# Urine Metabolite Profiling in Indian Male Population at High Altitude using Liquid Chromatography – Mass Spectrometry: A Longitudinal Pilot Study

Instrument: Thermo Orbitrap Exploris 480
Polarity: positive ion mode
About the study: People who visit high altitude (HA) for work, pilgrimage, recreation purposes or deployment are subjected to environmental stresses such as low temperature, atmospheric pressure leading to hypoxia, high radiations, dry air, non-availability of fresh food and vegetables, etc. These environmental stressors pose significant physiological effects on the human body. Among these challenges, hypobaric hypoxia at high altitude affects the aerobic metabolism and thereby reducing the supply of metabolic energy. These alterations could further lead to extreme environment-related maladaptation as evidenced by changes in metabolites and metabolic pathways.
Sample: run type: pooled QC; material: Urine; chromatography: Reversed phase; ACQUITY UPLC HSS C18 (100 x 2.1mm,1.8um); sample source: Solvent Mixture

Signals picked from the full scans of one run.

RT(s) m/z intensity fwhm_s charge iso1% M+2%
479 472.218 2.7e6 3 - - -
479 488.322 2.6e6 9 1 33 -
479 405.225 2.6e6 8 1 27 -
479 444.296 2.3e6 10 1 30 -
480 343.296 1.2e7 4 1 24 -
480 432.260 9.5e6 8 1 27 -
480 390.285 6.5e6 4 - - -
480 358.295 5.8e6 4 - - -
480 449.251 3.8e6 10 1 22 -
480 305.175 2.6e6 4 - - -
480 493.248 1.5e7 4 1 24 -
480 425.247 1.5e7 5 1 22 -
480 418.145 5.1e6 4 - - -
480 164.038 4.2e6 4 - - -
480 394.296 2.6e6 5 - - -
481 510.328 4.2e6 4 - - -
481 493.301 2.9e6 4 - - -
481 370.296 2.7e6 6 - - -
482 346.332 1.4e7 4 1 18 -
482 258.279 9.7e6 3 - - -
483 102.128 1.1e7 27 - - -
483 318.300 6.3e6 4 - - -
483 130.050 4.9e6 15 - - -
485 376.260 1.9e7 5 1 20 -
485 421.318 1.3e7 5 1 24 -
485 398.242 3.3e6 4 1 17 -
486 279.207 1.3e7 4 1 14 -
486 209.117 8.8e6 4 - - -
486 251.128 8.3e6 4 1 16 -
486 317.211 4.1e6 5 - - -
487 205.195 2.5e6 5 - - -
488 235.169 2.9e6 5 - - -
489 286.274 1.2e7 4 1 15 -
490 346.295 7.2e6 5 1 19 -
491 374.327 8.1e6 6 1 22 -
492 272.295 1.9e7 3 1 18 -
492 219.174 1.5e7 5 1 14 -
492 102.128 1.2e7 5 - - -
492 402.358 9.3e6 6 1 23 -
492 404.187 8.5e6 4 1 22 -
492 427.263 6.8e6 5 1 24 -
492 495.264 6.2e6 4 1 28 -
495 432.239 1.6e7 4 1 29 -
495 437.194 6.5e6 4 1 25 -
495 382.205 4.2e6 4 - - -
495 453.168 2.6e6 4 1 26 -
495 446.254 2.6e6 5 1 27 -
496 374.290 5.8e6 5 1 24 -
496 185.129 4.9e6 8 - - -
496 261.196 3.0e6 4 - - -
497 402.322 1.1e7 4 1 23 -
497 146.081 4.3e6 19 - - -
498 430.353 2.4e6 6 1 31 -
499 105.034 5.8e6 6 - - -
502 374.363 8.5e6 4 1 22 -
503 286.311 4.0e6 4 - - -
503 346.332 3.3e6 4 1 20 -
504 458.348 4.7e6 7 1 28 -
505 102.128 1.4e7 9 - - -
505 242.284 1.0e7 4 1 15 -
505 118.086 6.8e6 39 - - -
506 356.353 6.0e6 5 1 18 -
507 358.332 8.7e6 4 1 19 -
507 141.066 2.6e6 86 - - -
508 105.034 5.2e6 4 - - -
510 130.050 4.8e6 79 - - -
511 101.071 2.3e6 30 - - -
512 105.034 5.4e6 10 - - -
512 263.212 3.2e6 5 1 18 -
515 386.327 1.8e7 4 1 23 2
517 146.081 4.3e6 11 - - -
518 141.066 2.7e6 7 - - -
520 358.368 8.2e6 4 1 24 -
520 118.086 7.3e6 15 - - -
521 180.066 8.2e6 11 - - -
521 101.071 2.3e6 6 - - -
524 144.102 2.3e6 86 - - -
526 284.331 5.6e6 4 1 19 -
526 105.034 4.8e6 12 - - -
527 153.066 3.4e6 7 - - -
529 102.128 1.6e7 11 - - -
532 102.128 1.3e7 8 - - -
532 180.066 7.8e6 9 - - -
532 414.358 5.5e6 4 1 23 -
533 146.081 4.3e6 8 1 9 -
535 153.066 3.8e6 9 - - -
536 105.034 4.9e6 13 - - -
537 113.964 2.4e6 52 - - -
538 118.086 7.3e6 21 - - -
538 141.066 2.5e6 20 - - -
540 185.129 5.7e6 71 - - -
540 310.202 3.7e6 4 1 14 -
544 149.023 3.5e6 4 - - -
544 113.964 2.6e6 4 - - -
544 141.066 2.6e6 25 - - -
545 180.066 7.2e6 5 - - -
545 118.086 7.0e6 4 1 6 -
545 146.081 4.3e6 13 - - -
547 102.128 1.7e7 21 - - -
548 101.071 4.5e6 23 - - -
548 153.066 3.7e6 13 - - -
550 118.086 6.8e6 12 - - -
553 153.066 3.2e6 4 - - -
553 813.620 2.5e6 65 - - -
554 786.601 6.8e6 68 - - -
556 102.128 2.0e7 15 - - -
556 688.521 3.1e6 6 1 39 10
557 644.494 4.9e6 6 1 33 7
557 101.071 4.8e6 8 - - -
558 600.468 5.8e6 6 1 34 7
560 556.442 7.0e6 6 1 30 5
560 118.086 6.3e6 25 - - -
560 760.585 3.4e6 69 - - -
561 512.416 6.9e6 6 1 27 4
561 468.390 5.2e6 5 1 26 -
561 787.604 3.5e6 68 - - -
561 101.071 5.5e6 5 - - -
561 424.364 3.0e6 6 1 24 -
563 812.616 4.7e6 67 - - -
563 146.081 3.9e6 9 - - -
564 507.272 1.5e7 5 1 32 -
564 523.246 8.3e6 5 1 32 5
564 516.332 5.0e6 5 1 34 -
564 105.033 4.1e6 10 - - -
564 153.066 3.7e6 20 - - -
565 102.128 2.2e7 13 - - -
565 585.353 2.8e6 4 1 34 -
565 115.063 2.3e6 90 - - -
566 498.488 1.1e7 4 1 34 -
571 702.536 3.3e6 6 1 43 10
572 658.510 6.0e6 6 1 37 8
572 146.081 3.6e6 5 - - -
573 512.504 1.3e7 4 1 37 -
573 336.326 3.2e6 5 1 23 -
573 141.066 2.6e6 40 1 9 -
574 102.128 2.2e7 9 - - -
574 570.458 1.4e7 6 1 30 5
574 614.484 8.7e6 6 1 34 9
574 143.082 3.2e6 30 - - -
575 526.432 1.6e7 6 1 30 5
575 540.411 2.9e6 5 1 32 -
576 482.406 1.2e7 7 1 27 5
577 438.379 8.4e6 6 1 24 4
577 394.353 4.1e6 6 1 22 -
578 101.071 7.7e6 17 - - -
578 352.321 7.0e6 4 1 26 -
578 465.380 2.6e6 4 1 38 -
578 397.379 2.4e6 4 1 25 -
580 570.546 4.2e6 4 1 39 -
584 101.071 7.9e6 5 - - -
584 111.020 2.4e6 22 - - -
585 201.991 5.3e6 36 - - -
585 154.990 4.5e6 12 - - -
585 642.479 2.5e6 6 1 35 -
586 540.499 8.0e6 4 1 34 -
587 598.453 3.2e6 6 1 32 -
587 146.081 2.7e6 31 - - -
588 554.426 3.6e6 6 1 33 -
588 378.335 2.8e6 7 1 19 -
589 338.342 1.5e7 5 1 23 3
589 356.353 5.6e6 5 1 26 -
589 469.412 4.9e6 5 1 27 -
589 118.086 4.1e6 13 - - -
589 628.499 2.7e6 7 1 37 -
590 540.535 1.4e7 5 1 38 8
590 540.447 7.1e6 6 1 28 4
590 584.473 4.9e6 6 1 30 8
590 510.400 3.2e6 6 1 31 -
590 510.525 2.7e6 4 1 38 -
591 496.421 7.8e6 5 1 30 6
592 466.535 7.2e6 4 1 35 -
592 452.395 5.6e6 6 1 29 -
592 408.369 3.2e6 6 1 30 -
592 191.962 2.8e6 75 1 5 36
593 353.267 2.7e6 4 - - -
594 554.176 1.8e7 4 1 39 26
594 371.102 6.5e6 5 - - -
594 537.150 2.8e6 5 1 43 23
596 282.279 2.7e6 4 - - -
597 101.071 1.0e7 13 - - -
597 598.577 7.4e6 4 1 36 -
599 154.990 3.7e6 20 - - -
601 166.098 2.9e6 63 - - -
601 129.066 2.7e6 46 - - -
602 331.267 3.0e6 24 - - -
602 598.577 2.9e6 4 - - -
604 568.530 8.1e6 4 1 36 -
605 171.149 2.5e6 143 1 13 -
606 124.087 5.9e6 16 - - -
607 143.082 4.2e6 87 - - -
609 568.566 6.7e6 5 1 33 7
610 101.071 1.1e7 20 - - -
611 494.566 1.6e7 5 1 38 6
611 124.087 5.6e6 9 - - -
611 374.290 2.4e6 183 - - -
613 497.406 1.7e7 5 1 29 4
613 429.405 1.2e7 5 1 29 4
613 422.303 2.5e6 4 1 28 -
613 171.149 2.4e6 24 - - -
615 633.150 2.3e6 4 1 49 -
615 279.093 2.3e6 100 - - -
618 626.608 2.3e6 5 1 36 -
619 136.048 1.2e7 6 - - -
619 227.125 4.4e6 82 1 10 -
619 381.298 4.1e6 4 - - -
621 139.988 3.0e6 33 - - -
623 166.098 3.2e6 20 - - -
628 124.087 7.7e6 10 - - -
628 596.561 3.5e6 5 1 41 9
628 504.360 3.4e6 4 1 35 -
631 522.598 5.6e6 14 1 42 8
636 702.213 1.5e7 7 1 59 39
637 139.988 3.8e6 13 - - -
637 596.598 2.9e6 7 1 48 11
638 723.143 4.6e6 5 1 55 47
639 707.169 5.2e6 5 1 61 39
641 166.098 2.5e6 4 - - -
642 124.087 9.3e6 15 - - -
646 139.988 4.9e6 9 - - -
647 136.048 6.8e6 11 - - -
652 124.087 8.9e6 10 - - -
654 101.071 9.7e6 9 - - -
654 136.048 7.2e6 6 - - -
655 103.131 2.5e6 9 - - -
656 111.020 3.3e6 5 - - -
659 124.087 9.2e6 5 - - -
662 781.188 6.2e6 6 1 68 55
662 797.162 5.6e6 6 1 72 59
662 776.232 3.6e6 6 1 66 51
662 550.629 3.4e6 10 1 41 9
665 201.991 4.6e6 69 - - -
667 338.342 9.7e6 6 1 24 3
667 184.986 5.4e6 47 - - -
667 141.983 2.9e6 34 - - -
667 113.964 2.3e6 22 - - -
667 144.982 2.3e6 22 1 6 -
670 115.070 3.2e6 4 - - -
673 201.991 4.9e6 11 - - -
676 136.048 1.2e7 17 - - -
676 124.087 9.0e6 28 - - -
676 111.020 4.3e6 19 - - -
678 113.964 2.5e6 9 - - -
679 184.986 6.0e6 10 - - -
679 186.981 2.4e6 9 - - -
680 115.070 2.7e6 6 - - -
684 144.982 2.5e6 8 - - -
686 536.166 3.7e6 4 1 33 22
686 115.070 2.5e6 4 - - -
687 184.986 6.3e6 6 - - -
690 201.991 5.4e6 27 - - -
691 186.981 2.6e6 8 - - -
692 871.180 5.1e6 7 1 72 66
692 855.206 4.7e6 6 1 74 57
696 136.048 1.5e7 8 - - -
703 101.071 9.3e6 15 - - -
703 111.020 5.6e6 9 - - -
704 122.096 2.7e6 102 - - -
705 124.087 9.3e6 9 - - -
705 184.986 6.9e6 12 - - -
708 186.981 2.8e6 17 - - -
709 136.048 1.6e7 22 - - -
711 144.982 2.8e6 23 - - -
712 152.022 2.4e6 179 - - -
717 186.981 2.7e6 4 - - -
720 186.981 2.8e6 5 - - -
721 610.184 8.5e6 6 1 46 33
723 184.986 7.4e6 10 - - -
724 101.071 9.8e6 10 - - -
730 111.020 6.3e6 39 - - -
730 143.082 2.6e6 54 - - -
731 184.986 8.2e6 20 - - -
731 945.200 3.5e6 7 1 85 75
731 929.226 3.0e6 8 1 83 67
732 136.048 1.5e7 5 - - -
732 186.981 3.2e6 15 - - -
733 101.071 1.0e7 11 - - -
733 701.410 5.4e6 7 1 44 8
733 122.096 3.0e6 31 - - -
734 685.436 2.0e7 7 1 47 11
734 776.513 5.8e6 6 1 56 12
734 708.512 4.8e6 6 1 56 14
734 680.480 3.2e6 6 1 47 11
743 136.048 1.6e7 6 - - -
748 144.982 3.0e6 36 - - -
751 124.087 6.3e6 4 - - -
752 144.982 3.1e6 10 1 6 -
753 111.020 5.9e6 8 - - -
753 186.981 3.3e6 17 - - -
753 141.959 2.7e6 25 - - -
756 101.071 9.6e6 9 - - -
757 186.981 3.4e6 6 - - -
757 141.959 2.4e6 7 - - -
764 684.203 2.4e6 7 1 63 44
764 144.982 3.0e6 9 - - -
768 1372.303 2.6e6 173 - - -
769 124.087 8.0e6 47 - - -
769 111.020 6.7e6 20 - - -
769 144.982 3.3e6 10 - - -
770 101.071 1.1e7 20 - - -
770 122.096 2.9e6 71 - - -
771 182.985 3.2e6 118 - - -
772 141.959 2.6e6 15 - - -
773 139.988 1.0e7 59 - - -
773 113.964 3.5e6 66 - - -
777 111.020 6.9e6 25 - - -
778 141.959 2.9e6 16 - - -
781 186.981 3.6e6 24 - - -
782 136.048 1.7e7 22 - - -
782 101.071 1.1e7 13 - - -
782 184.986 9.1e6 35 - - -
782 201.991 6.5e6 86 - - -
782 144.982 3.3e6 15 - - -
782 143.082 2.5e6 37 - - -
783 1373.301 2.7e6 175 - - -
786 184.986 9.0e6 16 - - -
793 101.071 1.1e7 16 - - -
795 207.111 2.7e6 191 - - -
796 201.991 5.9e6 6 - - -
799 186.981 3.7e6 17 - - -
800 160.964 4.1e6 237 1 13 -
800 182.985 3.2e6 40 1 6 -
800 141.959 2.7e6 13 - - -
801 154.990 2.5e6 87 - - -
805 143.082 2.6e6 20 - - -
809 136.048 1.8e7 17 - - -
809 101.071 1.1e7 8 - - -
813 184.986 9.1e6 6 - - -
816 154.990 2.4e6 17 1 4 -
817 141.959 2.7e6 8 1 6 -
818 1374.301 2.3e6 174 - - -
819 184.986 9.5e6 9 - - -
820 101.071 1.1e7 11 - - -
820 166.098 2.3e6 23 - - -
822 141.959 2.8e6 5 - - -
825 101.071 1.1e7 11 - - -
830 184.986 9.1e6 11 - - -
830 124.087 8.4e6 21 - - -
830 182.985 3.4e6 16 - - -
836 141.959 2.8e6 19 - - -
836 154.990 2.3e6 6 - - -
839 136.048 1.8e7 29 1 5 -
841 101.071 1.2e7 5 - - -
841 122.096 3.6e6 10 1 11 -
841 182.985 3.4e6 5 - - -
845 304.894 1.8e7 4 1 28 21
845 130.061 8.1e6 3 - - -
845 166.098 8.0e6 4 - - -
845 314.850 5.9e6 4 - - -
845 121.966 5.9e6 4 - - -
845 165.114 5.7e6 5 - - -
845 128.951 4.1e6 3 - - -
845 158.962 4.0e6 28 - - -
845 217.105 3.5e6 4 - - -
845 178.123 3.3e6 4 - - -
845 355.877 3.3e6 4 - - -
845 168.920 2.9e6 3 - - -
845 213.114 2.6e6 3 - - -
845 230.140 2.5e6 4 - - -
846 100.526 1.7e7 3 - - -
846 108.513 1.6e7 5 - - -
846 108.015 1.1e7 5 - - -
846 131.974 1.1e7 5 - - -
846 100.510 1.1e7 4 - - -
846 167.013 1.0e7 3 - - -
846 179.986 1.0e7 4 - - -
846 138.995 9.9e6 4 - - -
846 169.977 9.4e6 5 - - -
846 111.537 9.3e6 3 - - -
846 155.986 9.1e6 5 - - -
846 178.975 8.7e6 4 - - -
846 159.969 8.4e6 3 - - -
846 122.964 8.2e6 4 - - -
846 328.916 7.9e6 4 - - -
846 111.522 7.4e6 4 - - -
846 165.983 7.1e6 6 - - -
846 186.981 7.1e6 42 - - -
846 102.034 6.9e6 3 - - -
846 186.019 6.4e6 3 - - -
846 289.889 5.9e6 4 - - -
846 173.996 5.8e6 5 - - -
846 143.082 5.8e6 5 - - -
846 132.970 5.4e6 6 - - -
846 152.995 4.9e6 5 - - -
846 223.988 4.7e6 5 - - -
846 112.967 4.5e6 3 - - -
846 111.984 4.2e6 4 - - -
846 129.026 4.0e6 4 - - -
846 158.969 3.9e6 4 - - -
846 180.990 3.9e6 4 - - -
846 140.996 3.7e6 4 - - -
846 285.894 3.6e6 4 - - -
846 131.534 3.6e6 4 - - -
846 195.993 3.5e6 6 - - -
846 138.959 3.4e6 4 - - -
846 199.996 3.4e6 5 - - -
846 109.022 3.2e6 3 - - -
846 113.017 3.2e6 4 - - -
846 220.997 3.0e6 4 - - -
846 114.964 3.0e6 4 - - -
846 140.962 3.0e6 3 - - -
